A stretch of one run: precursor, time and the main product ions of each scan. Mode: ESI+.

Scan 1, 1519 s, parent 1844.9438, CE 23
mz,intensity
152.392,64
159.185,62
160.642,64
192.225,71
195.403,73
211.249,82
228.963,72
305.077,61
412.671,74
855.503,72
1151.802,67
1401.128,100
1758.059,82

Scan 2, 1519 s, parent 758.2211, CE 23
mz,intensity
83.059,5
114.958,5
149.045,7
167.056,13
199.988,5
201.069,5
203.064,6
221.085,20
225.044,10
228.965,9
239.095,14
281.051,39
295.104,6
299.061,100
341.018,10
355.069,50
359.029,39
378.723,6
415.036,42
424.771,4
429.088,57
503.106,60
647.288,5

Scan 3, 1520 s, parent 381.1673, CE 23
mz,intensity
88.979,7
157.858,5
182.166,6
310.843,5
319.389,5
366.986,5
381.167,100

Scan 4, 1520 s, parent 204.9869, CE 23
mz,intensity
68.026,8
88.978,23
130.049,8
133.861,8
166.889,8
191.051,8
204.987,100

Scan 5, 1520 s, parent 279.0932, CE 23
mz,intensity
60.034,8
67.027,8
68.928,7
228.959,8
228.972,12
279.093,100

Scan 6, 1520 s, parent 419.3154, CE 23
mz,intensity
162.995,51
202.089,83
228.963,100
332.985,68
366.663,53
376.162,71

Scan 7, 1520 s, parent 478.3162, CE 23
mz,intensity
55.953,28
81.080,29
88.978,35
185.966,39
228.959,100
228.974,50
251.188,29

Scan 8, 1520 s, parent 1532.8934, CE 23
mz,intensity
184.629,65
185.402,59
190.550,71
193.081,62
202.089,100
276.381,60
322.735,68
330.153,72
917.410,65
943.109,65

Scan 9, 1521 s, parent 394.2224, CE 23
mz,intensity
66.072,73
138.948,72
184.119,100
238.241,79

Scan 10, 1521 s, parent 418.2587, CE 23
mz,intensity
73.884,66
113.995,71
228.962,100
250.085,56

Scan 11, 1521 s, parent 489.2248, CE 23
mz,intensity
166.959,7
228.967,7
305.808,5
489.225,100

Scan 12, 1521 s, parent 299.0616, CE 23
mz,intensity
107.105,14
123.142,13
149.856,15
225.128,25
228.966,100

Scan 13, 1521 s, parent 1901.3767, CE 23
mz,intensity
170.768,79
494.288,72
624.189,100
787.697,82
813.866,85
992.712,71
1206.647,75

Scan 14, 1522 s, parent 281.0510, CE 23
mz,intensity
62.988,27
85.060,32
151.029,26
169.012,28
218.761,32
228.966,69
271.019,31
271.901,26
281.051,100

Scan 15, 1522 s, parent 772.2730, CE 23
mz,intensity
80.948,70
107.967,64
113.055,45
202.089,100
228.965,79
263.119,60
336.975,59
362.800,48

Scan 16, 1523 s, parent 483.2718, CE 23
mz,intensity
58.007,44
99.130,45
111.038,47
202.089,91
213.218,44
224.872,38
228.968,100
299.188,42
344.943,43
348.055,45
356.738,44

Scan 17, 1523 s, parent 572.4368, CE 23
mz,intensity
60.961,89
71.020,69
86.864,83
119.945,67
228.968,100
236.184,81
247.125,76
285.708,70

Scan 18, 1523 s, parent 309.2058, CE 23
mz,intensity
202.089,37
209.956,18
226.270,19
228.969,100

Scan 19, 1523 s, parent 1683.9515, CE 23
mz,intensity
202.089,100
207.383,44
491.720,52
501.706,48
536.143,41
673.818,42
846.353,44
991.456,50
1050.046,50
1164.151,47
1236.556,50

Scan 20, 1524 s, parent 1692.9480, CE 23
mz,intensity
174.786,81
196.750,92
206.474,85
207.603,92
219.361,83
231.487,89
305.444,85
380.237,88
672.010,97
756.949,100
868.628,85

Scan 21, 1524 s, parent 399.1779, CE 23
mz,intensity
51.664,2
60.116,2
67.840,2
70.052,2
75.598,2
112.390,2
166.397,2
173.568,2
180.541,2
190.504,2
399.178,100

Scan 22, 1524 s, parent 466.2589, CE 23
mz,intensity
69.062,69
114.155,77
116.126,83
250.166,78
338.109,79
456.493,100

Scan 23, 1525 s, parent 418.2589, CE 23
mz,intensity
75.881,16
164.092,15
202.078,100
221.086,17
221.913,18
250.149,15
294.938,16
320.219,16

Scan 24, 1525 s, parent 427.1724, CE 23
mz,intensity
59.921,11
62.930,11
65.048,12
166.190,15
202.078,58
228.966,100
427.172,59

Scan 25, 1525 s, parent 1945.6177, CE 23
mz,intensity
156.837,19
198.881,25
202.078,100
234.108,22
246.325,23
661.784,25
1047.785,22
1195.268,23
1702.265,22

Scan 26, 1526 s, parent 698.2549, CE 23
mz,intensity
175.805,20
202.078,100
228.967,32
236.234,23
369.122,29
396.672,22
414.181,22

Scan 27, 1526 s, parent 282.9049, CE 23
mz,intensity
117.859,19
191.784,21
202.078,100
228.971,31

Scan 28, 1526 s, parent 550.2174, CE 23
mz,intensity
202.077,100
250.254,16
339.129,16

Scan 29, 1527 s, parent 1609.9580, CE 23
mz,intensity
202.078,100
357.196,15
363.898,18
388.584,15
615.599,17
893.445,19
990.826,17

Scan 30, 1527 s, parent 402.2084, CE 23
mz,intensity
202.078,100
202.891,14
203.084,16
228.963,31
339.892,18

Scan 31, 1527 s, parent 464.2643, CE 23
mz,intensity
139.889,18
199.017,15
201.099,15
202.078,100
295.894,16
407.071,15

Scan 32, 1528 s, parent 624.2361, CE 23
mz,intensity
93.056,98
120.025,93
208.199,74
228.965,100
304.322,97
421.298,94
436.986,98
506.580,85

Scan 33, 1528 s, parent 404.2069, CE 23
mz,intensity
88.978,100
100.013,91
172.026,89
240.923,85
276.080,89
358.863,92

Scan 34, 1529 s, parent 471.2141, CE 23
mz,intensity
168.156,12
190.168,12
244.995,12
454.287,12
471.214,100

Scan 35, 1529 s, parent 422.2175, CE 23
mz,intensity
50.947,41
58.970,45
140.885,46
195.803,42
202.066,100
203.201,43
228.963,62
327.901,44
353.908,49

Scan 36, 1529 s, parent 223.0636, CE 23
mz,intensity
63.962,22
124.013,25
128.872,22
218.148,22
223.064,100

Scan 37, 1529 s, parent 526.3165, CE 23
mz,intensity
110.107,86
142.817,100
163.997,100
183.856,74
201.233,77
216.977,76
232.999,96
433.778,77

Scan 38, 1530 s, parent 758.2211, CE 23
mz,intensity
80.948,6
149.045,16
167.056,9
202.089,11
219.139,5
221.084,19
225.042,12
228.970,5
239.095,22
244.957,6
281.051,38
295.103,7
299.061,100
341.018,12
355.070,42
359.028,40
415.036,44
429.089,56
472.402,6
503.107,57
529.502,7

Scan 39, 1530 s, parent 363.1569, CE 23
mz,intensity
69.102,15
75.077,16
172.052,19
202.089,35
344.837,17
363.156,100

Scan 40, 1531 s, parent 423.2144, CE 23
mz,intensity
104.889,5
183.236,5
228.966,10
261.124,6
263.207,6
271.808,6
271.826,6
285.969,7
390.916,6
423.214,100

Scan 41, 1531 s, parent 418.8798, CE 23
mz,intensity
52.949,88
58.073,84
71.068,95
75.709,82
79.683,94
92.464,89
100.735,87
107.299,100
138.771,90
215.541,98

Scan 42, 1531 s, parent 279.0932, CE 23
mz,intensity
82.933,8
161.918,7
192.076,7
202.089,12
209.800,8
211.820,7
279.093,100

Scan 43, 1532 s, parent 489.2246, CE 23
mz,intensity
53.066,5
63.019,5
66.051,5
80.959,5
90.862,5
104.896,5
125.105,5
126.989,6
126.995,5
228.967,9
238.179,5
400.986,5
489.225,100

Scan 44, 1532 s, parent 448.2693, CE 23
mz,intensity
123.928,54
201.070,59
202.089,100
228.966,78
250.909,50
443.450,60

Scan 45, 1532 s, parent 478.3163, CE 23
mz,intensity
100.049,11
120.038,13
125.147,11
211.783,15
228.966,100
265.971,14
468.027,15

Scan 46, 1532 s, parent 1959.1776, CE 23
mz,intensity
202.089,100
230.861,57
329.573,49
457.829,49
513.228,53
527.908,51
638.864,49
769.503,53
1334.799,65
1503.065,52

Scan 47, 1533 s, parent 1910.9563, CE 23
mz,intensity
165.393,17
228.962,100
273.185,17
559.572,21
743.311,18
867.466,18
879.630,19

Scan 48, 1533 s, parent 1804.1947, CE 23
mz,intensity
199.267,27
202.089,51
206.391,25
209.752,26
211.856,31
228.957,88
228.974,100
324.254,27
332.534,27
418.220,32
623.071,27
762.473,37
1078.154,32
1609.335,33

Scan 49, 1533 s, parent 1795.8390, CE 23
mz,intensity
156.821,57
202.089,100
317.927,58
334.792,51
341.648,50
459.428,56
510.420,53
518.712,58
638.771,52
946.814,61
1424.420,62

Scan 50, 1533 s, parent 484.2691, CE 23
mz,intensity
83.093,34
115.078,33
117.922,36
120.028,34
208.090,32
220.156,30
251.196,30
368.747,34
465.441,43
484.274,100

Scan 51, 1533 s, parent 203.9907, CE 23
mz,intensity
47.950,12
134.124,14
203.991,100

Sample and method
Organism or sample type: Homo sapiens
Mass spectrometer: Thermo Orbitrap Exploris 240
Study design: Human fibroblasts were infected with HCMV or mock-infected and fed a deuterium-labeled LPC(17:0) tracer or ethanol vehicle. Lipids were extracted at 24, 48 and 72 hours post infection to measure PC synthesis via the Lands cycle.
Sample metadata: treatment: mock infection; strain: HFF-hTERT fibroblasts; time: 72 hours post infection; material: cultured fibroblast cells; chromatography: Reversed phase; Phenomenex Kinetex C18 (100 x 2.1mm,2.6um)
Data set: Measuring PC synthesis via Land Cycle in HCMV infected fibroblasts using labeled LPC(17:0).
